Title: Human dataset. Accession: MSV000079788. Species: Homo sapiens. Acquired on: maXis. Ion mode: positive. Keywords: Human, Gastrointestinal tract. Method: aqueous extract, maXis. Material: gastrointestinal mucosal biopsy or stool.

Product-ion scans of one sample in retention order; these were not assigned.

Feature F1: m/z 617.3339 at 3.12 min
msms = [(129.100,63),(156.076,29),(229.126,26),(253.165,100),(270.147,41),(382.210,32),(413.975,28),(457.974,26),(470.307,34),(477.987,44),(498.299,30),(540.008,73),(555.358,30),(558.014,35)]

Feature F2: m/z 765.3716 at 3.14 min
msms = [(110.071,100),(111.073,28),(157.098,26),(175.119,37),(181.110,27),(209.104,34),(266.124,25),(337.197,81),(365.191,55),(408.234,33),(436.232,57),(651.815,20),(652.316,20),(765.371,84)]

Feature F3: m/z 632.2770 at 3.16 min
msms = [(102.054,43),(129.101,20),(144.070,19),(167.090,20),(172.058,100),(183.149,25),(213.083,18),(231.094,20),(241.082,24),(242.149,23),(243.132,19),(259.091,51),(301.103,75),(430.148,39)]

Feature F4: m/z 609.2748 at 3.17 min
msms = [(102.056,56),(110.070,56),(129.102,40),(130.051,49),(136.076,56),(148.060,100),(209.102,49),(217.082,40),(227.103,42),(241.087,41),(244.122,44),(261.148,54),(280.142,76),(443.681,73)]

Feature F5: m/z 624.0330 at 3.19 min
msms = [(393.971,3),(413.977,3),(415.974,2),(455.989,4),(475.996,3),(477.988,6),(540.006,16),(541.004,2),(558.016,5),(622.028,100),(624.032,3)]

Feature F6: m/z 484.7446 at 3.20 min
msms = [(110.074,28),(120.082,24),(129.103,45),(136.073,24),(141.100,57),(155.082,27),(156.076,100),(169.096,24),(169.128,44),(181.098,23),(197.133,23),(231.099,24),(255.144,23),(423.226,29)]

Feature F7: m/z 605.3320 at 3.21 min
msms = [(110.072,50),(129.103,49),(155.117,16),(156.076,100),(183.150,38),(187.071,20),(209.101,15),(210.164,18),(216.100,16),(227.115,39),(258.108,24),(326.185,16),(357.180,12),(605.333,39)]

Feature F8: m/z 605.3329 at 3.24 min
msms = [(110.071,32),(129.103,62),(130.105,16),(155.119,13),(156.078,100),(183.149,29),(187.076,18),(200.177,13),(216.097,16),(227.115,76),(287.135,22),(400.224,15),(586.290,14),(605.330,31)]

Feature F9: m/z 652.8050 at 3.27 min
msms = [(129.102,100),(130.089,30),(136.074,29),(195.089,33),(209.090,30),(213.087,27),(226.117,71),(244.132,42),(258.146,25),(344.123,26),(389.238,31),(415.167,28),(544.209,34),(652.797,34)]

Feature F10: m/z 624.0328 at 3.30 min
msms = [(331.953,3),(393.970,5),(413.974,3),(415.974,3),(455.988,3),(475.992,4),(477.990,7),(540.004,17),(558.013,5),(622.029,100),(624.035,3)]

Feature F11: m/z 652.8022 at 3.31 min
msms = [(102.058,28),(110.071,27),(120.075,42),(129.102,100),(152.062,30),(169.097,34),(201.131,28),(213.089,35),(215.139,41),(244.089,28),(271.114,28),(282.187,33),(321.165,26),(484.263,25)]

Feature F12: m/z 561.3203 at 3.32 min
msms = [(110.073,52),(129.100,40),(131.082,38),(145.098,66),(159.077,70),(173.092,68),(183.111,46),(186.129,34),(201.121,39),(215.146,37),(258.145,50),(304.188,46),(313.149,40),(341.177,100)]

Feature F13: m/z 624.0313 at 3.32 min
msms = [(351.960,2),(393.971,4),(413.977,2),(415.974,3),(455.986,3),(475.995,3),(477.989,8),(540.006,16),(558.014,5),(622.030,100),(624.037,3)]

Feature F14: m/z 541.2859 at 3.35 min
msms = [(110.072,58),(143.118,51),(156.077,100),(159.078,34),(171.112,48),(187.072,39),(216.099,40),(227.114,60),(258.110,33),(286.140,60),(287.135,45),(326.184,17),(329.181,17),(511.257,17)]

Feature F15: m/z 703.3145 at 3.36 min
msms = [(102.056,27),(110.071,21),(129.102,26),(172.059,84),(185.129,21),(231.098,21),(241.085,49),(259.092,95),(301.103,59),(302.111,23),(326.174,23),(430.145,100),(543.231,31),(614.265,30)]

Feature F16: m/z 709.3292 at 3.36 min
msms = [(110.069,19),(126.060,13),(129.100,12),(138.061,12),(147.075,26),(167.099,13),(201.101,16),(227.097,17),(239.109,12),(244.129,100),(246.132,14),(252.134,12),(486.222,17),(641.336,12)]

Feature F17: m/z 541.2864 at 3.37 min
msms = [(110.072,34),(143.118,53),(156.077,100),(159.079,22),(171.114,48),(187.071,39),(209.103,14),(216.098,28),(227.115,73),(258.110,36),(286.140,64),(287.138,43),(300.154,15),(326.181,18)]

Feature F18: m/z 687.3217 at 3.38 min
msms = [(102.053,50),(110.071,62),(147.080,41),(148.061,70),(173.087,58),(185.129,47),(261.147,100),(262.151,38),(266.128,47),(365.197,65),(436.229,50),(493.252,38),(508.244,37),(521.727,63)]

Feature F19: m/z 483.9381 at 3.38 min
msms = [(110.072,64),(129.103,37),(156.078,64),(157.094,21),(158.091,24),(169.062,17),(171.149,100),(186.088,21),(199.146,36),(209.103,18),(228.134,30),(266.162,44),(319.142,21),(447.238,18)]

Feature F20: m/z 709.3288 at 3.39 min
msms = [(110.071,12),(110.091,6),(129.103,7),(130.049,8),(147.076,24),(155.080,5),(156.072,5),(226.117,8),(227.100,8),(243.108,6),(244.130,100),(245.132,9),(343.197,6),(387.196,6)]

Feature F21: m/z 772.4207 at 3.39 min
msms = [(110.070,22),(141.105,15),(255.166,30),(256.169,16),(262.141,17),(284.125,28),(302.135,15),(342.212,15),(412.212,16),(430.230,100),(431.235,13),(517.260,33),(630.332,18),(772.419,72)]

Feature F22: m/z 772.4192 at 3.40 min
msms = [(110.071,13),(244.129,13),(255.172,23),(256.162,19),(262.138,22),(284.126,23),(333.179,14),(343.203,16),(430.232,100),(431.232,23),(517.259,24),(630.348,13),(729.425,15),(772.426,68)]

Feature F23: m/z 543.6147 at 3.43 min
msms = [(127.051,42),(129.103,84),(130.088,22),(145.061,32),(185.092,28),(201.125,29),(213.087,89),(226.155,100),(246.181,21),(284.123,89),(286.141,24),(325.225,25),(383.190,21),(471.329,35)]

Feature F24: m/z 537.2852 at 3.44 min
msms = [(110.071,72),(115.048,45),(120.082,91),(129.102,72),(136.077,53),(159.090,51),(169.133,44),(195.107,45),(200.102,100),(201.087,75),(218.113,45),(294.181,77),(330.667,43),(379.208,44)]

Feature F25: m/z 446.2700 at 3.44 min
msms = [(110.069,43),(115.087,51),(120.077,52),(136.078,64),(155.082,72),(175.113,77),(183.148,94),(187.114,38),(212.103,100),(214.120,43),(255.142,76),(272.169,77),(311.169,77),(341.211,46)]

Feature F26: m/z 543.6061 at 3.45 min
msms = [(127.048,37),(129.100,68),(145.058,26),(173.054,22),(185.089,30),(201.121,27),(213.084,100),(226.151,99),(227.154,21),(246.175,24),(284.118,85),(286.133,26),(325.218,22),(471.318,40)]

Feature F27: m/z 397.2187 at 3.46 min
msms = [(120.078,100),(129.100,40),(130.084,30),(147.110,44),(162.087,21),(171.110,33),(173.126,24),(181.093,38),(199.104,28),(207.111,61),(230.145,20),(248.156,67),(282.140,25),(349.200,41)]

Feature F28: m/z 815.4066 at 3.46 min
msms = [(129.101,43),(171.073,50),(213.083,75),(226.149,90),(246.179,57),(284.117,58),(286.135,100),(383.183,44),(456.195,52),(471.312,91),(578.309,68),(642.372,51),(773.416,52),(815.410,81)]

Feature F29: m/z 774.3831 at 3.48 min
msms = [(187.066,31),(215.137,21),(216.096,25),(258.104,100),(287.128,26),(371.186,25),(401.196,16),(404.204,20),(454.221,19),(472.236,17),(568.252,15),(640.290,28),(657.304,27),(774.384,32)]

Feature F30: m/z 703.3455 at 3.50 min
msms = [(110.069,53),(129.100,49),(172.057,32),(187.070,64),(213.084,33),(216.096,100),(272.158,31),(287.128,30),(300.153,39),(303.158,33),(383.187,37),(387.184,33),(401.204,31),(586.267,31)]

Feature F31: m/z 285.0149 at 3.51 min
msms = [(92.047,15),(93.050,2),(108.042,100),(109.047,6),(130.014,15),(132.011,2),(156.008,71),(157.012,5),(158.005,2),(184.070,3)]

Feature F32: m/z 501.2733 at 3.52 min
msms = [(118.083,58),(129.100,93),(141.063,45),(155.115,48),(183.145,50),(187.068,44),(189.118,73),(200.171,44),(216.092,53),(258.104,100),(286.133,50),(299.200,50),(341.180,69),(485.260,89)]

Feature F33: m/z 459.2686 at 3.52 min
msms = [(110.074,25),(120.080,20),(129.099,100),(130.099,18),(133.081,20),(136.076,38),(143.114,24),(147.107,19),(169.128,26),(197.124,25),(201.122,24),(209.087,21),(229.148,22),(417.154,20)]

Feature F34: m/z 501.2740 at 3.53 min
msms = [(118.083,43),(129.099,100),(155.114,40),(158.088,35),(183.146,51),(187.068,56),(189.120,53),(200.172,43),(242.107,45),(258.104,75),(286.133,38),(299.201,35),(368.219,38),(485.261,82)]

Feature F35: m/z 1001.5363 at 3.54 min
msms = [(286.134,4),(357.168,5),(401.202,4),(414.222,6),(485.263,7),(570.345,6),(588.334,5),(598.347,11),(699.381,5),(700.390,4),(884.451,4),(885.450,6),(984.521,7),(1001.537,100)]

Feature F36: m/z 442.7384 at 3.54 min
msms = [(129.099,54),(136.070,14),(155.114,17),(181.130,11),(187.104,100),(188.105,18),(196.148,10),(215.138,12),(225.154,11),(244.085,13),(256.159,12),(272.117,19),(343.150,18),(344.191,13)]

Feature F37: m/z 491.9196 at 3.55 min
msms = [(102.053,41),(110.069,100),(120.077,84),(129.100,80),(136.071,54),(141.098,45),(147.110,40),(169.092,70),(187.100,41),(209.097,56),(244.162,96),(249.119,44),(283.132,47),(357.229,44)]

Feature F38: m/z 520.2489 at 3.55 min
msms = [(104.052,29),(110.070,67),(129.099,100),(136.070,28),(141.098,39),(159.088,42),(159.110,30),(169.093,54),(187.101,32),(201.120,40),(216.131,35),(226.116,31),(284.119,31),(314.155,32)]

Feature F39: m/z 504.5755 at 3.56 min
msms = [(102.053,33),(104.050,16),(129.100,100),(136.073,32),(147.110,22),(171.073,25),(181.058,14),(199.068,15),(219.075,30),(230.146,20),(245.071,22),(250.113,14),(261.087,16),(424.209,15)]

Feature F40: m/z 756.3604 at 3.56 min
msms = [(102.053,25),(129.100,100),(216.132,33),(219.070,27),(227.061,32),(230.145,25),(243.095,34),(245.070,42),(247.069,23),(358.119,32),(407.204,29),(424.211,32),(552.316,25),(756.357,56)]

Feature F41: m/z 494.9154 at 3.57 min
msms = [(110.069,100),(120.079,79),(129.100,88),(136.076,41),(141.099,73),(144.076,32),(147.108,30),(169.093,75),(173.090,54),(199.058,30),(201.082,47),(244.125,43),(249.118,72),(298.140,30)]

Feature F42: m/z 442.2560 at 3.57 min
msms = [(110.069,25),(129.100,67),(136.074,20),(141.102,20),(159.086,26),(171.109,19),(187.104,100),(204.135,22),(244.090,21),(256.156,22),(272.119,26),(282.145,19),(343.162,19),(344.176,21)]

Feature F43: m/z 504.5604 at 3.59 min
msms = [(102.051,19),(110.064,30),(129.096,100),(130.094,19),(136.069,27),(147.106,26),(171.068,24),(181.050,23),(209.128,20),(219.071,24),(245.064,20),(247.058,22),(310.156,21),(467.166,29)]

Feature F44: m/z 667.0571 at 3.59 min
msms = [(129.096,52),(143.111,30),(159.068,29),(171.106,24),(187.061,26),(189.077,36),(215.093,33),(217.072,30),(227.057,100),(245.064,51),(286.090,26),(288.104,27),(316.098,80),(387.132,30)]

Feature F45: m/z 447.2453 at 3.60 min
msms = [(110.065,28),(115.085,24),(120.074,45),(129.095,76),(130.082,31),(147.106,30),(156.093,38),(183.105,27),(183.141,24),(200.129,23),(201.114,100),(202.113,29),(229.109,37),(283.167,35)]

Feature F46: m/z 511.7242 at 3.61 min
msms = [(110.064,37),(129.095,19),(132.073,16),(136.067,27),(157.123,13),(159.082,100),(160.084,14),(175.108,34),(266.109,12),(269.106,12),(287.117,12),(304.142,33),(417.217,28),(488.251,34)]

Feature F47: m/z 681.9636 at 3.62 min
msms = [(110.064,25),(115.078,11),(129.094,45),(156.001,12),(159.082,100),(160.086,13),(175.109,18),(186.112,13),(187.072,12),(213.074,16),(258.096,12),(266.107,12),(488.255,11),(681.962,13)]

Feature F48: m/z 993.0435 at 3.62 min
msms = [(129.094,100),(130.096,10),(187.059,11),(213.071,15),(217.068,17),(226.105,44),(227.053,9),(240.118,13),(244.115,37),(344.106,11),(355.136,11),(373.148,11),(544.171,9),(619.258,13)]

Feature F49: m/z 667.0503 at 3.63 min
msms = [(129.094,100),(143.110,32),(159.068,35),(187.060,43),(201.111,31),(212.090,33),(215.092,36),(227.053,77),(240.118,31),(245.062,45),(286.084,39),(316.098,76),(387.125,49),(621.985,66)]

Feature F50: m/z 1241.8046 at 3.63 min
msms = [(129.093,100),(187.095,26),(226.101,34),(244.116,34),(285.003,29),(355.124,30),(373.143,31),(387.159,22),(499.210,25),(592.650,21),(1196.231,21),(1237.545,29),(1241.789,50),(1241.806,65)]

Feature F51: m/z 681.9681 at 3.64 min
msms = [(110.065,28),(115.080,14),(129.095,35),(130.058,12),(132.075,10),(136.070,15),(156.004,19),(159.083,100),(160.086,12),(175.108,14),(209.091,11),(230.111,10),(285.003,19),(681.977,13)]

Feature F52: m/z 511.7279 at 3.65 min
msms = [(102.050,18),(110.065,30),(129.094,35),(130.057,18),(132.073,19),(136.068,38),(159.083,100),(173.084,19),(175.109,41),(266.110,19),(269.107,18),(304.144,26),(417.220,35),(488.255,40)]

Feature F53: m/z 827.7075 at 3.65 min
msms = [(102.052,9),(129.095,100),(130.098,11),(183.138,16),(185.083,9),(211.131,9),(213.075,18),(216.124,11),(226.107,25),(240.119,17),(244.117,24),(313.169,11),(344.106,9),(373.153,8)]

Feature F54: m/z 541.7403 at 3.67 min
msms = [(110.069,35),(132.101,17),(166.059,21),(181.105,29),(192.073,29),(203.134,16),(209.099,100),(209.134,14),(210.103,19),(212.099,31),(238.114,29),(308.165,19),(351.194,13),(538.212,50)]

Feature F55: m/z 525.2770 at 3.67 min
msms = [(110.072,5),(120.078,6),(129.099,12),(136.075,4),(159.074,3),(169.092,4),(183.147,3),(187.137,4),(201.118,2),(203.104,3),(215.138,3),(249.119,4),(274.143,2),(525.277,100)]

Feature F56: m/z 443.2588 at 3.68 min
msms = [(110.069,100),(120.079,30),(129.099,59),(136.074,35),(184.109,14),(187.108,13),(192.101,13),(195.083,19),(196.090,13),(207.118,15),(213.097,15),(235.112,34),(237.119,21),(400.142,13)]

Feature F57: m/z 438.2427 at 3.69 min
msms = [(110.071,100),(129.101,67),(141.064,23),(143.117,19),(171.110,21),(171.147,94),(181.105,25),(186.086,61),(199.141,28),(209.101,40),(228.130,42),(257.121,35),(266.156,30),(310.169,35)]

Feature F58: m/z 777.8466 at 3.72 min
msms = [(129.096,20),(133.055,38),(143.112,22),(159.067,18),(187.062,29),(215.091,18),(217.071,19),(227.057,92),(244.081,28),(245.065,53),(258.097,24),(288.105,37),(316.099,100),(387.131,51)]

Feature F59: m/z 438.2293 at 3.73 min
msms = [(110.066,100),(129.096,80),(143.113,25),(157.091,31),(171.140,72),(186.079,50),(200.130,20),(209.092,34),(228.124,26),(257.112,33),(266.151,40),(299.155,22),(310.161,32),(337.177,22)]

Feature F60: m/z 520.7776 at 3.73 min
msms = [(127.081,100),(129.096,61),(147.105,35),(155.075,66),(169.125,53),(185.076,23),(197.119,43),(217.072,43),(248.147,32),(284.152,26),(395.176,24),(413.182,48),(498.271,29),(508.241,25)]
